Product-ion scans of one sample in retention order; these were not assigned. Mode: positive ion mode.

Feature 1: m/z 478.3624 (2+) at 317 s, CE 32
72.081 / 466 | 84.044 / 603 | 84.081 / 575 | 86.096 / 716 |
101.071 / 251 | 110.072 / 701 | 129.102 / 999 | 130.050 / 600 |
147.076 / 694 | 471.605 / 325

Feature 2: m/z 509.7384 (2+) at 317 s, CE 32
72.081 / 828 | 84.045 / 772 | 102.055 / 999 | 129.102 / 971 |
130.050 / 471 | 259.092 / 659 | 355.161 / 539 | 361.209 / 389 |
509.739 / 858 | 760.385 / 435

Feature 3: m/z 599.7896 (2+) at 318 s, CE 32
84.044 / 322 | 86.096 / 393 | 110.071 / 999 | 129.102 / 232 |
130.050 / 363 | 136.076 / 300 | 147.077 / 311 | 477.731 / 412 |
599.783 / 614 | 694.617 / 234

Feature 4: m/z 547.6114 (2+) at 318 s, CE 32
84.044 / 434 | 84.081 / 442 | 86.096 / 497 | 101.071 / 187 |
102.055 / 139 | 110.071 / 999 | 129.102 / 448 | 136.076 / 275 |
185.166 / 160 | 195.085 / 117

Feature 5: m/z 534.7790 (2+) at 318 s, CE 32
84.044 / 524 | 84.081 / 596 | 86.097 / 560 | 101.071 / 200 |
110.071 / 999 | 120.081 / 264 | 129.102 / 736 | 130.050 / 155 |
136.076 / 285 | 147.076 / 186

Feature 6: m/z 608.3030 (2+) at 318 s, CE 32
84.044 / 252 | 84.081 / 618 | 86.097 / 522 | 110.072 / 807 |
129.102 / 999 | 130.050 / 254 | 136.077 / 196 | 147.076 / 334 |
240.136 / 173 | 599.315 / 181

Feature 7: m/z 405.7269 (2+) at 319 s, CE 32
84.044 / 307 | 86.097 / 386 | 110.071 / 999 | 129.102 / 272 |
136.076 / 391 | 137.080 / 258 | 201.123 / 830 | 211.086 / 329 |
229.096 / 623 | 294.115 / 367

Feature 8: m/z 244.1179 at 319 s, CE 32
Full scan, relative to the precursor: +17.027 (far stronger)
69.070 / 87 | 85.029 / 123 | 86.097 / 94 | 130.049 / 83 |
142.050 / 474 | 169.086 / 404 | 188.884 / 59 | 198.113 / 999 |
226.068 / 78 | 229.931 / 102

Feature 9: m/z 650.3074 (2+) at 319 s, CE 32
101.071 / 287 | 105.066 / 557 | 110.071 / 999 | 129.102 / 448 |
130.050 / 603 | 136.076 / 450 | 147.077 / 716 | 185.165 / 439 |
216.098 / 318 | 866.375 / 393

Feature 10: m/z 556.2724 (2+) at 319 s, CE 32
110.071 / 364 | 156.077 / 294 | 187.108 / 664 | 201.124 / 195 |
203.223 / 126 | 215.103 / 250 | 449.226 / 174 | 556.273 / 999 |
798.375 / 134 | 897.448 / 135

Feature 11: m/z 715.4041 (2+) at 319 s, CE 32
129.102 / 445 | 130.050 / 88 | 147.076 / 152 | 216.097 / 84 |
240.134 / 88 | 706.408 / 244 | 706.892 / 445 | 707.376 / 148 |
715.405 / 999 | 731.406 / 72

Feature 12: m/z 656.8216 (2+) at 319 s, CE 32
110.071 / 903 | 129.102 / 999 | 136.076 / 213 | 147.076 / 373 |
420.239 / 266 | 586.611 / 293 | 586.943 / 304 | 656.823 / 470 |
879.410 / 499 | 879.912 / 387

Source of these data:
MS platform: Thermo Q Exactive HF-X Orbitrap
Run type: pooled QC
This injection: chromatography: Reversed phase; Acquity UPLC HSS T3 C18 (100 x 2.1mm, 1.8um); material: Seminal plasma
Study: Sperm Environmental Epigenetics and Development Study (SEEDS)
